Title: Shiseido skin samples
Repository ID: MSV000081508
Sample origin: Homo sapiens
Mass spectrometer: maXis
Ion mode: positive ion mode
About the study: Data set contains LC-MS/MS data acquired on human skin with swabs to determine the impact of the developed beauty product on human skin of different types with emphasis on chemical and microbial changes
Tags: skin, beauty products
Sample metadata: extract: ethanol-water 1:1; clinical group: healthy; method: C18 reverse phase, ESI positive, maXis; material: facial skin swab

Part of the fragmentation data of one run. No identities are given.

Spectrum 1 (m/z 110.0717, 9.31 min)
# dominant (>60%)
109.075 / 110.071
# minor (5-25%)
109.141 / 110.101

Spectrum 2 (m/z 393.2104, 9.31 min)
# dominant (>60%)
393.210
# minor (5-25%)
91.986 / 157.084 / 158.965 / 175.078 / 190.059 / 226.952 / 281.055
# trace (<5%)
227.224

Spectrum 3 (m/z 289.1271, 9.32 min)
# dominant (>60%)
289.124
# major (25-60%)
247.158
# minor (5-25%)
242.907

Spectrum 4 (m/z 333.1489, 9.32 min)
# dominant (>60%)
333.152
# major (25-60%)
331.219
# minor (5-25%)
146.939 / 181.920 / 185.080
# trace (<5%)
331.151

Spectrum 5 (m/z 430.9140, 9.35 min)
# dominant (>60%)
226.947
# major (25-60%)
91.979 / 158.963 / 294.938 / 300.885 / 322.896 / 361.230 / 373.902 / 428.337 / 429.251
# minor (5-25%)
341.882 / 386.199 / 416.250 / 429.366

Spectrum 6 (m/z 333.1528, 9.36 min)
# dominant (>60%)
331.208 / 333.153
# minor (5-25%)
149.066 / 221.115 / 331.176

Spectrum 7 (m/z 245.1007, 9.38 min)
# dominant (>60%)
245.099
# minor (5-25%)
90.979 / 124.081 / 201.139 / 203.101
# trace (<5%)
104.989

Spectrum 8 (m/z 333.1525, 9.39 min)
# dominant (>60%)
333.154
# major (25-60%)
331.204
# minor (5-25%)
239.144 / 267.910 / 271.126 / 331.169 / 331.294

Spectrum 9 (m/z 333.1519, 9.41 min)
# dominant (>60%)
333.156
# minor (5-25%)
149.063 / 195.095 / 206.926 / 262.871 / 265.066 / 331.177 / 331.219

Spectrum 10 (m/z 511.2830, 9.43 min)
# dominant (>60%)
142.939
# major (25-60%)
511.282
# minor (5-25%)
204.126 / 310.919 / 322.313 / 342.833 / 420.812 / 420.857 / 450.815 / 468.834 / 469.370 / 470.377 / 490.967 / 508.589

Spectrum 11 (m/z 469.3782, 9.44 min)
# dominant (>60%)
469.377
# minor (5-25%)
82.947 / 117.089 / 176.062 / 188.104 / 222.905 / 267.094 / 287.180 / 369.345 / 425.232 / 467.326

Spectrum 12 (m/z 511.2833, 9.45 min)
# dominant (>60%)
142.939
# minor (5-25%)
158.945 / 160.953 / 178.965 / 226.949 / 261.128 / 343.223 / 361.852 / 416.766 / 463.006 / 469.366 / 511.285
# trace (<5%)
291.128 / 468.832

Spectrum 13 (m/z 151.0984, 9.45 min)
# dominant (>60%)
82.946

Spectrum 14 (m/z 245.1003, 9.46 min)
# dominant (>60%)
245.100
# minor (5-25%)
107.966 / 174.102 / 175.957 / 214.130 / 228.981

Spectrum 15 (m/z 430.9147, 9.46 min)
# dominant (>60%)
226.949
# major (25-60%)
158.963 / 158.987 / 227.975 / 294.145 / 429.236 / 429.291 / 429.351
# minor (5-25%)
227.947 / 294.938 / 322.867 / 362.917 / 386.878
# trace (<5%)
389.167

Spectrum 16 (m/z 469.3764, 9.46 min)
# dominant (>60%)
469.376
# minor (5-25%)
128.083 / 268.195 / 345.819 / 346.808 / 420.918 / 422.800 / 442.820 / 466.539 / 467.516
# trace (<5%)
423.797

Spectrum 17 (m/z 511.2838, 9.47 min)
# dominant (>60%)
142.939
# major (25-60%)
511.281
# minor (5-25%)
142.918 / 144.935 / 160.953 / 184.887 / 218.919 / 274.274 / 311.017 / 328.914 / 405.831 / 469.378
# trace (<5%)
226.945 / 248.137

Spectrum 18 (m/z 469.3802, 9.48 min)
# dominant (>60%)
469.377
# minor (5-25%)
218.931 / 288.177 / 294.936 / 344.810 / 422.809 / 424.837 / 450.376 / 453.323 / 467.198 / 467.487
# trace (<5%)
398.841 / 466.523

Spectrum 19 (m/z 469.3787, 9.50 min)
# dominant (>60%)
469.380
# minor (5-25%)
80.952 / 86.102 / 96.920 / 167.082 / 190.950 / 226.094 / 288.174 / 299.083 / 420.775 / 422.774
# trace (<5%)
264.932 / 272.115 / 321.872

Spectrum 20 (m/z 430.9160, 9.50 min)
# dominant (>60%)
226.949
# major (25-60%)
429.352
# minor (5-25%)
158.961 / 228.958 / 237.221 / 293.966 / 294.937 / 322.856 / 397.225 / 429.251 / 429.312

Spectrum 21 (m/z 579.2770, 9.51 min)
# dominant (>60%)
164.919
# minor (5-25%)
166.915 / 182.925 / 226.953 / 238.907 / 240.926 / 326.892 / 360.859 / 364.828 / 370.360 / 411.061 / 511.277 / 534.969 / 557.411

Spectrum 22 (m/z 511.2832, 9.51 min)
# dominant (>60%)
142.940
# minor (5-25%)
172.975 / 215.170 / 253.215 / 284.989 / 372.963 / 404.850 / 420.850 / 463.840 / 469.364 / 470.381 / 508.363 / 509.343 / 511.281

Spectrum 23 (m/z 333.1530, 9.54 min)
# dominant (>60%)
331.209
# major (25-60%)
149.058 / 215.146 / 317.305 / 331.176
# minor (5-25%)
233.110

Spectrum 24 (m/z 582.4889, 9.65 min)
# dominant (>60%)
582.490
# minor (5-25%)
101.071 / 130.091 / 184.936 / 213.112 / 249.238 / 260.227 / 334.261 / 345.826 / 349.061 / 365.292 / 378.897 / 468.893 / 520.784

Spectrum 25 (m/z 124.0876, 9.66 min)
# dominant (>60%)
124.088
# minor (5-25%)
123.094 / 124.122
# trace (<5%)
123.971 / 124.035

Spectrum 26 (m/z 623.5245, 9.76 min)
# dominant (>60%)
623.524
# minor (5-25%)
226.953 / 234.184 / 289.935 / 310.271 / 329.266 / 352.905 / 422.786 / 444.768 / 558.805 / 620.914 / 621.257 / 621.421 / 622.021

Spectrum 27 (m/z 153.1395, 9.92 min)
# dominant (>60%)
153.142
# major (25-60%)
95.058 / 111.078 / 124.086
# minor (5-25%)
82.028

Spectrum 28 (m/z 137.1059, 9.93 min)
# dominant (>60%)
97.077

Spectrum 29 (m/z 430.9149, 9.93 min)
# dominant (>60%)
226.952
# minor (5-25%)
222.911 / 227.956 / 278.903 / 282.871 / 320.856 / 322.868 / 341.846 / 368.856 / 386.055 / 386.898 / 387.882 / 429.281 / 429.316

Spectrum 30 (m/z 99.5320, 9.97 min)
# dominant (>60%)
88.024 / 97.029
# major (25-60%)
79.019
# minor (5-25%)
80.022 / 82.014 / 87.006 / 88.002 / 98.007
# trace (<5%)
74.940 / 76.933 / 91.031 / 97.096

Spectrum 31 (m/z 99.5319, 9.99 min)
# dominant (>60%)
88.024 / 97.030
# major (25-60%)
79.018
# minor (5-25%)
87.006 / 91.028
# trace (<5%)
78.994 / 80.961 / 82.023 / 87.889 / 88.002 / 96.011

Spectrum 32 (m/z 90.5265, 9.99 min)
# dominant (>60%)
88.024
# major (25-60%)
79.020
# minor (5-25%)
81.014
# trace (<5%)
79.072 / 80.921 / 88.103

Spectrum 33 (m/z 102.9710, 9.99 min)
# dominant (>60%)
84.961
# minor (5-25%)
79.017 / 88.024 / 97.027 / 102.971
# trace (<5%)
79.047 / 85.007 / 100.030 / 100.112
